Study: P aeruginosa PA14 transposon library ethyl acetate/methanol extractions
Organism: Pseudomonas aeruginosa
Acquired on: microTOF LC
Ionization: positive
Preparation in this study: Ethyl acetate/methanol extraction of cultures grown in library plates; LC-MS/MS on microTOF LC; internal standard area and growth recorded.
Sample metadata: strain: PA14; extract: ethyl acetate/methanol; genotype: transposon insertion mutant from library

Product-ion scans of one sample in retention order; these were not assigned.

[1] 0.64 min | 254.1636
| m/z | rel. int. |
|---|---|
| 98.0629 | 4 |
| 125.0719 | 11 |
| 167.1183 | 12 |
| 168.1214 | 3 |
| 194.1217 | 6 |
| 195.1131 | 100 |
| 196.1167 | 15 |
| 220.1074 | 3 |
| 254.1630 | 6 |

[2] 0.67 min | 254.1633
| m/z | rel. int. |
|---|---|
| 98.0615 | 15 |
| 125.0726 | 10 |
| 129.0997 | 5 |
| 156.0735 | 6 |
| 164.0645 | 7 |
| 167.1205 | 24 |
| 180.0801 | 5 |
| 195.1152 | 100 |
| 196.1174 | 41 |
| 254.1607 | 13 |

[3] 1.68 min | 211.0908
| m/z | rel. int. |
|---|---|
| 110.0746 | 7 |
| 118.0561 | 6 |
| 123.0880 | 7 |
| 163.0537 | 6 |
| 168.0689 | 82 |
| 169.0707 | 12 |
| 183.0939 | 24 |
| 184.0918 | 9 |
| 196.0605 | 17 |
| 211.0872 | 100 |

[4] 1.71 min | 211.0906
| m/z | rel. int. |
|---|---|
| 110.0768 | 5 |
| 138.1280 | 5 |
| 147.9018 | 5 |
| 168.0689 | 92 |
| 169.0731 | 20 |
| 183.0892 | 38 |
| 184.0953 | 13 |
| 196.0655 | 83 |
| 197.0700 | 11 |
| 211.0878 | 100 |

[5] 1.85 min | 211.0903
| m/z | rel. int. |
|---|---|
| 110.0709 | 7 |
| 168.0683 | 79 |
| 169.0723 | 8 |
| 182.0828 | 8 |
| 183.0947 | 38 |
| 184.0957 | 7 |
| 193.0769 | 4 |
| 196.0647 | 50 |
| 197.0674 | 6 |
| 211.0868 | 100 |

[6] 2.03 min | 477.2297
| m/z | rel. int. |
|---|---|
| 151.0586 | 31 |
| 157.0991 | 21 |
| 168.0675 | 31 |
| 185.0878 | 21 |
| 187.0662 | 16 |
| 214.0515 | 33 |
| 229.1567 | 100 |
| 237.1233 | 13 |
| 263.0623 | 20 |
| 378.1327 | 52 |

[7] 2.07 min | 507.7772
| m/z | rel. int. |
|---|---|
| 110.0738 | 22 |
| 213.1326 | 20 |
| 217.1176 | 100 |
| 237.1142 | 23 |
| 266.1303 | 36 |
| 314.1712 | 45 |
| 345.1696 | 32 |
| 446.2129 | 22 |
| 473.2302 | 21 |
| 474.2045 | 25 |

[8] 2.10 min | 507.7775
| m/z | rel. int. |
|---|---|
| 155.0947 | 32 |
| 208.1122 | 27 |
| 217.1193 | 100 |
| 246.1220 | 20 |
| 266.1252 | 33 |
| 314.1721 | 77 |
| 328.1896 | 20 |
| 346.1601 | 19 |
| 363.1763 | 21 |
| 474.2066 | 23 |

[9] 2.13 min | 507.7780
| m/z | rel. int. |
|---|---|
| 110.0730 | 16 |
| 191.0826 | 17 |
| 217.1170 | 100 |
| 266.1233 | 23 |
| 300.1435 | 13 |
| 314.1710 | 59 |
| 346.1519 | 23 |
| 363.1824 | 38 |
| 474.2113 | 20 |
| 491.2374 | 17 |

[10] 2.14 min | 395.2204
| m/z | rel. int. |
|---|---|
| 110.0719 | 95 |
| 120.0831 | 19 |
| 155.0914 | 69 |
| 156.0972 | 22 |
| 183.1514 | 18 |
| 217.1239 | 45 |
| 249.1034 | 28 |
| 266.1289 | 100 |
| 267.1261 | 25 |
| 339.1931 | 17 |

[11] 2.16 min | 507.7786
| m/z | rel. int. |
|---|---|
| 110.0727 | 28 |
| 217.1186 | 100 |
| 237.1179 | 16 |
| 266.1263 | 26 |
| 314.1721 | 63 |
| 345.1666 | 20 |
| 346.1535 | 21 |
| 363.1795 | 46 |
| 473.2336 | 18 |
| 474.2103 | 29 |

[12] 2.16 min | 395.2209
| m/z | rel. int. |
|---|---|
| 110.0712 | 100 |
| 155.0957 | 65 |
| 176.0823 | 21 |
| 217.1177 | 44 |
| 221.1081 | 18 |
| 235.1261 | 18 |
| 249.1010 | 58 |
| 266.1250 | 88 |
| 267.1233 | 30 |
| 294.1151 | 26 |

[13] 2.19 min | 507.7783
| m/z | rel. int. |
|---|---|
| 110.0718 | 36 |
| 217.1198 | 100 |
| 237.1132 | 22 |
| 266.1266 | 29 |
| 314.1726 | 44 |
| 345.1683 | 19 |
| 346.1516 | 21 |
| 363.1772 | 38 |
| 473.2260 | 18 |
| 474.2133 | 28 |

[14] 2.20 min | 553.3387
| m/z | rel. int. |
|---|---|
| 147.0782 | 11 |
| 183.1495 | 15 |
| 211.1453 | 26 |
| 227.1055 | 6 |
| 244.1311 | 100 |
| 245.1336 | 11 |
| 310.2170 | 5 |
| 343.1961 | 3 |

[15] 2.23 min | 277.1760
| m/z | rel. int. |
|---|---|
| 70.0668 | 100 |
| 84.0471 | 37 |
| 86.0988 | 40 |
| 130.0506 | 32 |
| 147.0780 | 28 |
| 169.1335 | 58 |
| 183.1499 | 96 |
| 194.1231 | 24 |
| 211.1449 | 72 |
| 244.1283 | 32 |

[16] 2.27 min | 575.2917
| m/z | rel. int. |
|---|---|
| 120.0818 | 23 |
| 216.1013 | 14 |
| 217.1331 | 69 |
| 226.1191 | 30 |
| 245.1297 | 47 |
| 314.1389 | 18 |
| 331.1605 | 65 |
| 332.1629 | 19 |
| 428.2145 | 100 |
| 429.2187 | 22 |

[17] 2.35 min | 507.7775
| m/z | rel. int. |
|---|---|
| 155.0900 | 27 |
| 181.0992 | 27 |
| 209.0958 | 23 |
| 217.1174 | 100 |
| 246.1148 | 28 |
| 314.1737 | 64 |
| 328.1743 | 26 |
| 363.1754 | 36 |
| 473.2213 | 34 |
| 474.2081 | 35 |

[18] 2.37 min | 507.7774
| m/z | rel. int. |
|---|---|
| 110.0708 | 25 |
| 191.0832 | 31 |
| 217.1197 | 100 |
| 246.1257 | 21 |
| 266.1235 | 21 |
| 314.1690 | 88 |
| 328.1670 | 22 |
| 363.1784 | 53 |
| 473.2187 | 31 |
| 474.2088 | 37 |

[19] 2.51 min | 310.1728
| m/z | rel. int. |
|---|---|
| 70.0662 | 22 |
| 84.0821 | 17 |
| 104.0530 | 19 |
| 120.0815 | 65 |
| 129.0997 | 13 |
| 130.0859 | 22 |
| 147.1138 | 52 |
| 217.1348 | 47 |
| 226.1542 | 38 |
| 244.1679 | 100 |

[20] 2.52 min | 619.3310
| m/z | rel. int. |
|---|---|
| 129.0996 | 16 |
| 201.1099 | 14 |
| 213.1210 | 12 |
| 217.1369 | 20 |
| 226.1566 | 20 |
| 244.1652 | 100 |
| 245.1383 | 14 |
| 376.1661 | 32 |
| 488.2884 | 13 |
| 619.3328 | 18 |

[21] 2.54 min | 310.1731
| m/z | rel. int. |
|---|---|
| 70.0667 | 16 |
| 84.0841 | 11 |
| 104.0516 | 11 |
| 120.0809 | 18 |
| 129.1037 | 13 |
| 147.1136 | 30 |
| 217.1328 | 48 |
| 244.1674 | 100 |
| 245.1393 | 14 |
| 300.1696 | 21 |

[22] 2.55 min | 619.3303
| m/z | rel. int. |
|---|---|
| 70.0649 | 18 |
| 147.1086 | 34 |
| 217.1354 | 55 |
| 244.1672 | 100 |
| 245.1299 | 22 |
| 259.0692 | 18 |
| 356.1347 | 22 |
| 376.1640 | 20 |
| 391.2359 | 21 |
| 619.3287 | 21 |

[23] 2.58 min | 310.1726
| m/z | rel. int. |
|---|---|
| 70.0633 | 14 |
| 84.0805 | 14 |
| 104.0529 | 12 |
| 120.0807 | 48 |
| 135.0915 | 12 |
| 147.1145 | 17 |
| 217.1339 | 27 |
| 226.1551 | 13 |
| 244.1665 | 100 |
| 245.1660 | 14 |

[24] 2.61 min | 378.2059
| m/z | rel. int. |
|---|---|
| 70.0672 | 24 |
| 86.0968 | 21 |
| 120.0808 | 30 |
| 157.0622 | 13 |
| 167.0816 | 42 |
| 217.1310 | 14 |
| 218.1444 | 13 |
| 229.1551 | 100 |
| 230.1580 | 13 |
| 309.1453 | 21 |

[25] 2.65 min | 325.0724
| m/z | rel. int. |
|---|---|
| 120.0521 | 19 |
| 146.0270 | 52 |
| 147.0224 | 13 |
| 172.0427 | 74 |
| 180.0435 | 19 |
| 190.0312 | 100 |
| 191.0414 | 21 |
| 192.0307 | 13 |
| 217.1137 | 11 |
| 220.0692 | 12 |

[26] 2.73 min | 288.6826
| m/z | rel. int. |
|---|---|
| 70.0655 | 16 |
| 95.0600 | 19 |
| 110.0722 | 100 |
| 116.0742 | 13 |
| 178.1339 | 49 |
| 204.0528 | 14 |
| 206.1264 | 10 |
| 223.1586 | 29 |
| 251.1495 | 14 |
| 282.1489 | 9 |

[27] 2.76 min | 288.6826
| m/z | rel. int. |
|---|---|
| 86.0950 | 10 |
| 110.0719 | 100 |
| 111.0776 | 13 |
| 116.0716 | 19 |
| 178.1321 | 34 |
| 179.1361 | 10 |
| 206.1268 | 15 |
| 223.1578 | 53 |
| 224.1607 | 11 |
| 251.1476 | 10 |

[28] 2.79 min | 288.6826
| m/z | rel. int. |
|---|---|
| 70.0660 | 11 |
| 84.0762 | 8 |
| 86.0986 | 17 |
| 110.0736 | 100 |
| 116.0697 | 39 |
| 178.1348 | 70 |
| 179.1403 | 17 |
| 207.1222 | 9 |
| 223.1569 | 95 |
| 251.1511 | 39 |

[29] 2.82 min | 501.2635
| m/z | rel. int. |
|---|---|
| 136.0756 | 22 |
| 155.0833 | 28 |
| 183.1510 | 35 |
| 213.0888 | 52 |
| 217.1378 | 31 |
| 229.0968 | 45 |
| 230.1138 | 100 |
| 233.1246 | 37 |
| 261.1254 | 25 |
| 337.2267 | 17 |

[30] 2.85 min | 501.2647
| m/z | rel. int. |
|---|---|
| 70.0646 | 22 |
| 155.0812 | 52 |
| 183.1491 | 22 |
| 213.0888 | 20 |
| 230.1142 | 100 |
| 233.1265 | 38 |
| 245.1290 | 19 |
| 252.1363 | 30 |
| 261.1223 | 22 |
| 337.2219 | 34 |

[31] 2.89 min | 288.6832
| m/z | rel. int. |
|---|---|
| 70.0645 | 12 |
| 93.0463 | 14 |
| 95.0614 | 21 |
| 110.0718 | 97 |
| 111.0768 | 28 |
| 116.0712 | 20 |
| 178.1328 | 100 |
| 206.1282 | 13 |
| 223.1566 | 64 |
| 251.1523 | 45 |

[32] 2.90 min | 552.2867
| m/z | rel. int. |
|---|---|
| 127.0905 | 13 |
| 183.1492 | 29 |
| 211.1424 | 64 |
| 229.1562 | 100 |
| 296.1287 | 14 |
| 338.2217 | 11 |
| 342.1456 | 26 |
| 342.2353 | 11 |
| 439.1945 | 83 |
| 552.2823 | 67 |

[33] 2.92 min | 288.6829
| m/z | rel. int. |
|---|---|
| 70.0658 | 17 |
| 86.0965 | 14 |
| 110.0726 | 100 |
| 178.1334 | 49 |
| 179.1358 | 12 |
| 223.1554 | 34 |
| 229.1727 | 10 |
| 234.1202 | 10 |
| 251.1430 | 17 |
| 287.1820 | 9 |

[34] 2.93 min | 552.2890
| m/z | rel. int. |
|---|---|
| 70.0632 | 10 |
| 183.1432 | 20 |
| 211.1415 | 41 |
| 229.1536 | 100 |
| 230.1590 | 13 |
| 296.1297 | 8 |
| 324.2263 | 9 |
| 325.2268 | 10 |
| 439.1983 | 37 |
| 475.7946 | 8 |

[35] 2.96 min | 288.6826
| m/z | rel. int. |
|---|---|
| 70.0660 | 16 |
| 83.0638 | 8 |
| 93.0463 | 7 |
| 110.0719 | 100 |
| 116.0688 | 10 |
| 175.0600 | 10 |
| 178.1332 | 39 |
| 179.1338 | 8 |
| 223.1565 | 38 |
| 251.1538 | 10 |

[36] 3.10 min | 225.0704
| m/z | rel. int. |
|---|---|
| 130.0404 | 4 |
| 152.0463 | 5 |
| 171.0583 | 8 |
| 179.0609 | 100 |
| 180.0645 | 20 |
| 181.0759 | 7 |
| 197.0736 | 4 |
| 207.0570 | 34 |
| 208.0553 | 6 |

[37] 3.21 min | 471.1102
| m/z | rel. int. |
|---|---|
| 86.0927 | 9 |
| 136.0714 | 8 |
| 166.0790 | 8 |
| 244.1679 | 9 |
| 247.0483 | 100 |
| 248.0475 | 8 |
| 260.1750 | 9 |
| 300.1030 | 10 |
| 317.2544 | 10 |
| 346.7506 | 10 |

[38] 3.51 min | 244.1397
| m/z | rel. int. |
|---|---|
| 146.0590 | 27 |
| 158.0585 | 26 |
| 159.0669 | 71 |
| 172.0769 | 56 |
| 175.0609 | 22 |
| 183.0702 | 34 |
| 184.0756 | 100 |
| 185.0814 | 26 |
| 198.0935 | 27 |
| 212.1075 | 46 |

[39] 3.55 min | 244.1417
| m/z | rel. int. |
|---|---|
| 146.0627 | 25 |
| 158.0609 | 22 |
| 159.0691 | 100 |
| 162.0559 | 29 |
| 172.0785 | 54 |
| 173.0829 | 36 |
| 184.0761 | 94 |
| 185.0814 | 78 |
| 186.0588 | 48 |
| 212.1055 | 24 |

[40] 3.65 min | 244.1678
| m/z | rel. int. |
|---|---|
| 159.0680 | 72 |
| 160.0795 | 11 |
| 172.0766 | 26 |
| 175.0654 | 14 |
| 176.0734 | 12 |
| 184.0746 | 36 |
| 185.0837 | 32 |
| 188.0710 | 17 |
| 242.1524 | 20 |
| 244.1693 | 100 |

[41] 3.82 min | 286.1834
| m/z | rel. int. |
|---|---|
| 146.0593 | 13 |
| 159.0690 | 51 |
| 160.0760 | 15 |
| 172.0776 | 39 |
| 183.0693 | 16 |
| 184.0753 | 43 |
| 198.0921 | 71 |
| 240.1382 | 12 |
| 270.1850 | 68 |
| 286.1799 | 100 |

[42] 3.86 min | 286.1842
| m/z | rel. int. |
|---|---|
| 159.0682 | 54 |
| 162.0500 | 19 |
| 172.0759 | 32 |
| 174.0549 | 18 |
| 175.0637 | 23 |
| 183.0673 | 19 |
| 184.0763 | 100 |
| 198.0903 | 71 |
| 212.1080 | 23 |
| 270.1867 | 77 |

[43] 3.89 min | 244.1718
| m/z | rel. int. |
|---|---|
| 159.0689 | 37 |
| 160.0710 | 4 |
| 168.0810 | 4 |
| 172.0775 | 14 |
| 173.0801 | 4 |
| 175.0626 | 4 |
| 184.0762 | 15 |
| 185.0839 | 18 |
| 242.1515 | 11 |
| 244.1705 | 100 |

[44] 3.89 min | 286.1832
| m/z | rel. int. |
|---|---|
| 158.0609 | 19 |
| 159.0694 | 48 |
| 162.0521 | 13 |
| 174.0520 | 14 |
| 183.0686 | 25 |
| 184.0770 | 46 |
| 186.0834 | 15 |
| 198.0936 | 39 |
| 270.1833 | 18 |
| 286.1808 | 100 |

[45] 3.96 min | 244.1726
| m/z | rel. int. |
|---|---|
| 130.0643 | 2 |
| 159.0686 | 47 |
| 160.0741 | 7 |
| 172.0763 | 15 |
| 173.0799 | 4 |
| 184.0744 | 5 |
| 185.0808 | 4 |
| 186.0586 | 5 |
| 242.1520 | 5 |
| 244.1709 | 100 |

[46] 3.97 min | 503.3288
| m/z | rel. int. |
|---|---|
| 159.0654 | 15 |
| 172.1208 | 5 |
| 175.0600 | 8 |
| 242.1460 | 17 |
| 244.1699 | 100 |
| 245.1803 | 12 |
| 246.1732 | 5 |
| 258.1558 | 7 |
| 260.1637 | 93 |
| 261.1608 | 10 |

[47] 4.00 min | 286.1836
| m/z | rel. int. |
|---|---|
| 158.0598 | 10 |
| 159.0680 | 46 |
| 162.0557 | 15 |
| 172.0754 | 18 |
| 175.0626 | 13 |
| 183.0709 | 11 |
| 184.0751 | 29 |
| 186.0844 | 9 |
| 198.0898 | 28 |
| 286.1802 | 100 |

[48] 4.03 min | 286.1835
| m/z | rel. int. |
|---|---|
| 158.0615 | 32 |
| 159.0691 | 65 |
| 162.0548 | 35 |
| 172.0765 | 33 |
| 183.0686 | 23 |
| 184.0760 | 72 |
| 185.0800 | 21 |
| 186.0633 | 19 |
| 198.0908 | 69 |
| 286.1822 | 100 |

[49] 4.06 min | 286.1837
| m/z | rel. int. |
|---|---|
| 159.0684 | 82 |
| 162.0552 | 20 |
| 172.0767 | 21 |
| 174.0568 | 15 |
| 175.0627 | 27 |
| 183.0707 | 17 |
| 184.0761 | 40 |
| 186.0874 | 22 |
| 198.0920 | 49 |
| 286.1805 | 100 |

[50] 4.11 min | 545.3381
| m/z | rel. int. |
|---|---|
| 151.1126 | 10 |
| 258.1430 | 14 |
| 260.1668 | 69 |
| 261.1777 | 11 |
| 284.1656 | 14 |
| 286.1777 | 100 |
| 287.1827 | 71 |
| 288.1973 | 35 |
| 289.2028 | 12 |
| 388.9208 | 12 |

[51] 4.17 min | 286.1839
| m/z | rel. int. |
|---|---|
| 159.0683 | 52 |
| 162.0557 | 17 |
| 172.0755 | 19 |
| 175.0623 | 23 |
| 183.0694 | 20 |
| 184.0768 | 49 |
| 186.0844 | 22 |
| 198.0918 | 52 |
| 212.1067 | 15 |
| 286.1807 | 100 |

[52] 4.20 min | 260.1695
| m/z | rel. int. |
|---|---|
| 146.0605 | 5 |
| 147.0683 | 9 |
| 159.0674 | 2 |
| 162.0553 | 1 |
| 175.0642 | 32 |
| 176.0663 | 7 |
| 186.0594 | 1 |
| 188.0706 | 8 |
| 189.0760 | 2 |
| 260.1659 | 100 |

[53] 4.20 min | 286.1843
| m/z | rel. int. |
|---|---|
| 158.0603 | 16 |
| 159.0688 | 37 |
| 162.0562 | 14 |
| 172.0747 | 14 |
| 175.0629 | 20 |
| 183.0682 | 17 |
| 184.0751 | 37 |
| 185.0825 | 11 |
| 198.0914 | 35 |
| 286.1813 | 100 |

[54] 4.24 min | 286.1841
| m/z | rel. int. |
|---|---|
| 158.0602 | 39 |
| 159.0679 | 86 |
| 162.0544 | 39 |
| 172.0758 | 47 |
| 175.0614 | 46 |
| 183.0670 | 37 |
| 184.0753 | 89 |
| 185.0832 | 36 |
| 186.0834 | 37 |
| 198.0905 | 100 |

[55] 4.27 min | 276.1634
| m/z | rel. int. |
|---|---|
| 146.0603 | 13 |
| 147.0683 | 13 |
| 159.0683 | 9 |
| 175.0643 | 100 |
| 176.0671 | 11 |
| 186.0866 | 5 |
| 188.0702 | 19 |
| 202.0864 | 20 |
| 274.1800 | 27 |
| 276.1605 | 42 |

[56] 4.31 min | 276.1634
| m/z | rel. int. |
|---|---|
| 146.0600 | 11 |
| 147.0673 | 11 |
| 159.0700 | 14 |
| 175.0629 | 100 |
| 176.0677 | 11 |
| 188.0717 | 22 |
| 189.0769 | 7 |
| 202.0873 | 15 |
| 274.1829 | 31 |
| 276.1606 | 32 |

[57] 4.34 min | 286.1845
| m/z | rel. int. |
|---|---|
| 158.0609 | 18 |
| 159.0684 | 60 |
| 162.0565 | 18 |
| 172.0755 | 22 |
| 175.0637 | 18 |
| 183.0687 | 21 |
| 184.0765 | 46 |
| 185.0817 | 15 |
| 198.0911 | 43 |
| 286.1812 | 100 |

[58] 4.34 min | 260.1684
| m/z | rel. int. |
|---|---|
| 146.0601 | 11 |
| 147.0668 | 13 |
| 159.0676 | 7 |
| 175.0632 | 41 |
| 176.0687 | 6 |
| 186.0557 | 31 |
| 188.0736 | 8 |
| 189.0764 | 6 |
| 258.1502 | 17 |
| 260.1656 | 100 |

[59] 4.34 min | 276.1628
| m/z | rel. int. |
|---|---|
| 146.0600 | 9 |
| 159.0678 | 21 |
| 162.0551 | 9 |
| 175.0634 | 100 |
| 176.0677 | 14 |
| 188.0715 | 23 |
| 189.0785 | 6 |
| 202.0852 | 13 |
| 274.1816 | 60 |
| 276.1597 | 29 |

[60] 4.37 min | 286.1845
| m/z | rel. int. |
|---|---|
| 158.0595 | 16 |
| 159.0679 | 61 |
| 162.0548 | 18 |
| 172.0757 | 21 |
| 175.0630 | 17 |
| 183.0686 | 20 |
| 184.0762 | 57 |
| 185.0813 | 17 |
| 198.0912 | 43 |
| 286.1814 | 100 |

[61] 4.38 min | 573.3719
| m/z | rel. int. |
|---|---|
| 240.1365 | 3 |
| 286.1811 | 100 |
| 287.1835 | 13 |
| 288.1957 | 35 |
| 289.1949 | 4 |

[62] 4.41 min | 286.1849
| m/z | rel. int. |
|---|---|
| 158.0608 | 18 |
| 159.0687 | 46 |
| 162.0559 | 17 |
| 172.0760 | 14 |
| 175.0623 | 20 |
| 183.0680 | 18 |
| 184.0769 | 38 |
| 186.0836 | 14 |
| 198.0923 | 45 |
| 286.1817 | 100 |

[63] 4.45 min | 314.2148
| m/z | rel. int. |
|---|---|
| 158.0602 | 15 |
| 159.0664 | 29 |
| 160.0735 | 35 |
| 172.0747 | 27 |
| 175.0651 | 18 |
| 184.0750 | 22 |
| 188.0697 | 16 |
| 198.0896 | 15 |
| 296.2024 | 14 |
| 314.2128 | 100 |

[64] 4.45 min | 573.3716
| m/z | rel. int. |
|---|---|
| 198.0938 | 3 |
| 286.1812 | 100 |
| 287.1862 | 21 |
| 288.1955 | 30 |
| 289.1966 | 7 |

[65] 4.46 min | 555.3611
| m/z | rel. int. |
|---|---|
| 229.1535 | 4 |
| 244.1300 | 5 |
| 267.8594 | 5 |
| 270.1862 | 100 |
| 271.1888 | 28 |
| 272.2017 | 27 |
| 274.0286 | 3 |
| 286.1805 | 65 |
| 287.1843 | 24 |
| 288.1972 | 11 |

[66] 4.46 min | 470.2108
| m/z | rel. int. |
|---|---|
| 104.1167 | 12 |
| 159.0737 | 15 |
| 177.0647 | 13 |
| 183.0516 | 12 |
| 197.0739 | 13 |
| 209.1636 | 12 |
| 227.0260 | 13 |
| 242.1563 | 17 |
| 260.1670 | 100 |
| 369.1260 | 12 |

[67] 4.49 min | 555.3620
| m/z | rel. int. |
|---|---|
| 198.1040 | 3 |
| 244.1262 | 5 |
| 270.1857 | 93 |
| 271.1887 | 23 |
| 272.1988 | 28 |
| 284.2036 | 9 |
| 286.1813 | 100 |
| 287.1858 | 23 |
| 288.1896 | 10 |
| 289.1962 | 4 |

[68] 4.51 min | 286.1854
| m/z | rel. int. |
|---|---|
| 158.0604 | 19 |
| 159.0682 | 61 |
| 162.0553 | 22 |
| 172.0755 | 18 |
| 175.0626 | 19 |
| 183.0673 | 23 |
| 184.0762 | 57 |
| 185.0814 | 13 |
| 198.0921 | 59 |
| 286.1817 | 100 |

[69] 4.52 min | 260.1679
| m/z | rel. int. |
|---|---|
| 146.0604 | 14 |
| 147.0677 | 4 |
| 159.0682 | 13 |
| 172.0750 | 4 |
| 175.0625 | 40 |
| 176.0649 | 8 |
| 186.0584 | 15 |
| 188.0765 | 5 |
| 258.1496 | 13 |
| 260.1660 | 100 |

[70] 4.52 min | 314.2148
| m/z | rel. int. |
|---|---|
| 158.0609 | 14 |
| 159.0693 | 33 |
| 162.0573 | 10 |
| 172.0751 | 33 |
| 175.0616 | 29 |
| 183.0676 | 11 |
| 184.0759 | 33 |
| 188.0682 | 12 |
| 240.1385 | 12 |
| 314.2104 | 100 |

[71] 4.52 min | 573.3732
| m/z | rel. int. |
|---|---|
| 286.1806 | 100 |
| 287.1823 | 22 |
| 288.1957 | 38 |
| 289.2022 | 5 |

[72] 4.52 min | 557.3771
| m/z | rel. int. |
|---|---|
| 270.1864 | 100 |
| 271.1890 | 19 |
| 272.2007 | 31 |
| 273.2062 | 5 |
| 286.1806 | 73 |
| 287.1796 | 14 |
| 288.1945 | 30 |
| 289.1994 | 4 |

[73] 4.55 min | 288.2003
| m/z | rel. int. |
|---|---|
| 159.0688 | 34 |
| 162.0550 | 13 |
| 172.0759 | 12 |
| 175.0633 | 12 |
| 183.0688 | 9 |
| 184.0765 | 23 |
| 186.0849 | 10 |
| 198.0917 | 24 |
| 286.1816 | 38 |
| 288.1974 | 100 |

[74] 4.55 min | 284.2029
| m/z | rel. int. |
|---|---|
| 158.0597 | 25 |
| 159.0682 | 41 |
| 162.0542 | 21 |
| 172.0760 | 23 |
| 183.0695 | 32 |
| 184.0758 | 85 |
| 185.0823 | 24 |
| 186.0576 | 33 |
| 198.0914 | 100 |
| 240.1379 | 23 |

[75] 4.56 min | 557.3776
| m/z | rel. int. |
|---|---|
| 270.1848 | 100 |
| 271.1888 | 18 |
| 272.2008 | 41 |
| 273.2058 | 5 |
| 286.1800 | 67 |
| 287.1842 | 13 |
| 288.1946 | 40 |
| 289.1990 | 9 |

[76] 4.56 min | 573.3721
| m/z | rel. int. |
|---|---|
| 272.1959 | 4 |
| 286.1795 | 100 |
| 287.1835 | 35 |
| 288.1949 | 77 |
| 289.1998 | 10 |
| 300.1898 | 3 |

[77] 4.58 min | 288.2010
| m/z | rel. int. |
|---|---|
| 159.0690 | 28 |
| 160.0735 | 6 |
| 162.0562 | 8 |
| 172.0756 | 8 |
| 175.0633 | 12 |
| 184.0766 | 10 |
| 186.0879 | 10 |
| 198.0922 | 12 |
| 286.1815 | 24 |
| 288.1980 | 100 |

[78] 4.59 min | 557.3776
| m/z | rel. int. |
|---|---|
| 159.0674 | 4 |
| 270.1847 | 100 |
| 271.1888 | 16 |
| 272.2024 | 71 |
| 273.2101 | 10 |
| 286.1812 | 26 |
| 287.1850 | 8 |
| 288.1965 | 64 |
| 289.1979 | 8 |

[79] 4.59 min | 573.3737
| m/z | rel. int. |
|---|---|
| 286.1813 | 51 |
| 287.1849 | 11 |
| 288.1967 | 100 |
| 289.1987 | 14 |

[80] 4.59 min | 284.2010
| m/z | rel. int. |
|---|---|
| 146.0606 | 22 |
| 158.0603 | 22 |
| 159.0678 | 48 |
| 172.0761 | 26 |
| 175.0633 | 50 |
| 183.0678 | 31 |
| 184.0757 | 81 |
| 185.0824 | 31 |
| 186.0568 | 50 |
| 198.0914 | 100 |

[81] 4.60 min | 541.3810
| m/z | rel. int. |
|---|---|
| 255.1610 | 3 |
| 270.1870 | 100 |
| 271.1912 | 15 |
| 272.2026 | 44 |
| 273.2019 | 11 |
| 286.1831 | 5 |
| 288.1934 | 4 |
| 448.2181 | 3 |

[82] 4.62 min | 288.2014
| m/z | rel. int. |
|---|---|
| 158.0602 | 4 |
| 159.0697 | 29 |
| 160.0720 | 4 |
| 162.0559 | 8 |
| 172.0766 | 9 |
| 175.0636 | 10 |
| 186.0893 | 10 |
| 188.0714 | 4 |
| 286.1817 | 9 |
| 288.1990 | 100 |

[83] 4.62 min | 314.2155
| m/z | rel. int. |
|---|---|
| 159.0686 | 52 |
| 160.0760 | 14 |
| 162.0543 | 13 |
| 172.0778 | 43 |
| 175.0629 | 17 |
| 183.0666 | 15 |
| 184.0751 | 23 |
| 188.0713 | 17 |
| 198.0924 | 16 |
| 314.2109 | 100 |

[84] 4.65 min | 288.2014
| m/z | rel. int. |
|---|---|
| 158.0606 | 4 |
| 159.0694 | 24 |
| 160.0712 | 4 |
| 162.0558 | 9 |
| 172.0764 | 8 |
| 175.0636 | 9 |
| 186.0886 | 9 |
| 188.0725 | 4 |
| 286.1813 | 6 |
| 288.1982 | 100 |

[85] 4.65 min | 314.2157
| m/z | rel. int. |
|---|---|
| 146.0607 | 13 |
| 159.0677 | 64 |
| 160.0724 | 17 |
| 162.0560 | 20 |
| 172.0746 | 29 |
| 173.0809 | 12 |
| 175.0638 | 13 |
| 184.0769 | 22 |
| 312.1926 | 13 |
| 314.2137 | 100 |

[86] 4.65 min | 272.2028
| m/z | rel. int. |
|---|---|
| 159.0689 | 48 |
| 168.0794 | 17 |
| 172.0755 | 21 |
| 175.0606 | 7 |
| 184.0749 | 44 |
| 185.0822 | 22 |
| 186.0746 | 6 |
| 198.0928 | 7 |
| 270.1856 | 65 |
| 272.2001 | 100 |

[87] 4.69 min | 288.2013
| m/z | rel. int. |
|---|---|
| 158.0604 | 3 |
| 159.0693 | 23 |
| 160.0712 | 4 |
| 162.0549 | 8 |
| 172.0757 | 7 |
| 175.0639 | 11 |
| 186.0868 | 7 |
| 188.0711 | 4 |
| 286.1820 | 6 |
| 288.1977 | 100 |

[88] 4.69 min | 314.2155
| m/z | rel. int. |
|---|---|
| 158.0598 | 9 |
| 159.0692 | 41 |
| 172.0760 | 24 |
| 175.0642 | 13 |
| 176.0697 | 11 |
| 183.0698 | 9 |
| 184.0767 | 29 |
| 185.0848 | 9 |
| 188.0717 | 11 |
| 314.2126 | 100 |

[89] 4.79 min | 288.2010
| m/z | rel. int. |
|---|---|
| 146.0603 | 3 |
| 147.0693 | 4 |
| 159.0684 | 3 |
| 175.0647 | 25 |
| 176.0677 | 4 |
| 186.0571 | 8 |
| 188.0720 | 8 |
| 189.0773 | 2 |
| 286.1835 | 8 |
| 288.1988 | 100 |

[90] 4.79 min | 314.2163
| m/z | rel. int. |
|---|---|
| 158.0603 | 14 |
| 159.0685 | 49 |
| 160.0735 | 15 |
| 162.0552 | 16 |
| 172.0760 | 26 |
| 175.0640 | 15 |
| 183.0696 | 11 |
| 184.0758 | 25 |
| 198.0924 | 12 |
| 314.2132 | 100 |

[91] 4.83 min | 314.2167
| m/z | rel. int. |
|---|---|
| 158.0594 | 8 |
| 159.0679 | 39 |
| 160.0745 | 10 |
| 162.0550 | 11 |
| 172.0752 | 20 |
| 175.0625 | 14 |
| 184.0766 | 17 |
| 186.0883 | 7 |
| 188.0700 | 9 |
| 314.2120 | 100 |

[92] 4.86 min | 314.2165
| m/z | rel. int. |
|---|---|
| 158.0609 | 16 |
| 159.0687 | 42 |
| 160.0739 | 11 |
| 162.0549 | 11 |
| 172.0769 | 24 |
| 175.0629 | 19 |
| 184.0757 | 13 |
| 186.0879 | 9 |
| 188.0714 | 8 |
| 314.2138 | 100 |

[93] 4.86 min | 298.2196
| m/z | rel. int. |
|---|---|
| 159.0682 | 27 |
| 160.0726 | 7 |
| 172.0758 | 24 |
| 173.0839 | 5 |
| 175.0611 | 6 |
| 184.0753 | 10 |
| 186.0910 | 6 |
| 198.0943 | 5 |
| 296.1988 | 9 |
| 298.2168 | 100 |

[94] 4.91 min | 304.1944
| m/z | rel. int. |
|---|---|
| 146.0592 | 9 |
| 159.0670 | 28 |
| 162.0553 | 19 |
| 175.0643 | 100 |
| 176.0652 | 10 |
| 188.0711 | 23 |
| 200.0739 | 18 |
| 202.0824 | 9 |
| 302.2117 | 57 |
| 304.1951 | 71 |

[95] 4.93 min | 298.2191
| m/z | rel. int. |
|---|---|
| 146.0628 | 3 |
| 158.0656 | 4 |
| 159.0673 | 21 |
| 172.0776 | 28 |
| 184.0763 | 15 |
| 185.0822 | 19 |
| 186.0867 | 7 |
| 210.0924 | 6 |
| 296.2011 | 14 |
| 298.2167 | 100 |

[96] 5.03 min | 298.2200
| m/z | rel. int. |
|---|---|
| 159.0688 | 20 |
| 160.0700 | 4 |
| 172.0761 | 10 |
| 173.0835 | 6 |
| 184.0762 | 26 |
| 185.0835 | 19 |
| 186.0904 | 4 |
| 198.0904 | 5 |
| 296.1988 | 8 |
| 298.2173 | 100 |

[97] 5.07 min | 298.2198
| m/z | rel. int. |
|---|---|
| 159.0681 | 19 |
| 168.0833 | 4 |
| 172.0754 | 13 |
| 173.0818 | 3 |
| 184.0763 | 28 |
| 185.0833 | 26 |
| 186.0895 | 7 |
| 198.0912 | 4 |
| 296.1998 | 4 |
| 298.2184 | 100 |

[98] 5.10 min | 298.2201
| m/z | rel. int. |
|---|---|
| 159.0681 | 21 |
| 160.0755 | 2 |
| 168.0816 | 5 |
| 172.0757 | 11 |
| 173.0834 | 2 |
| 184.0759 | 25 |
| 185.0831 | 17 |
| 186.0885 | 8 |
| 198.0901 | 3 |
| 298.2178 | 100 |

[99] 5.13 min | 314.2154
| m/z | rel. int. |
|---|---|
| 146.0608 | 9 |
| 159.0690 | 24 |
| 162.0546 | 8 |
| 172.0753 | 12 |
| 174.0556 | 9 |
| 175.0630 | 30 |
| 184.0765 | 17 |
| 188.0713 | 21 |
| 198.0915 | 17 |
| 314.2130 | 100 |

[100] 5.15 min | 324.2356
| m/z | rel. int. |
|---|---|
| 128.0597 | 13 |
| 146.0321 | 23 |
| 159.0656 | 18 |
| 160.0686 | 17 |
| 172.0729 | 61 |
| 173.0818 | 13 |
| 183.0647 | 13 |
| 184.0760 | 27 |
| 198.0916 | 58 |
| 324.2328 | 100 |
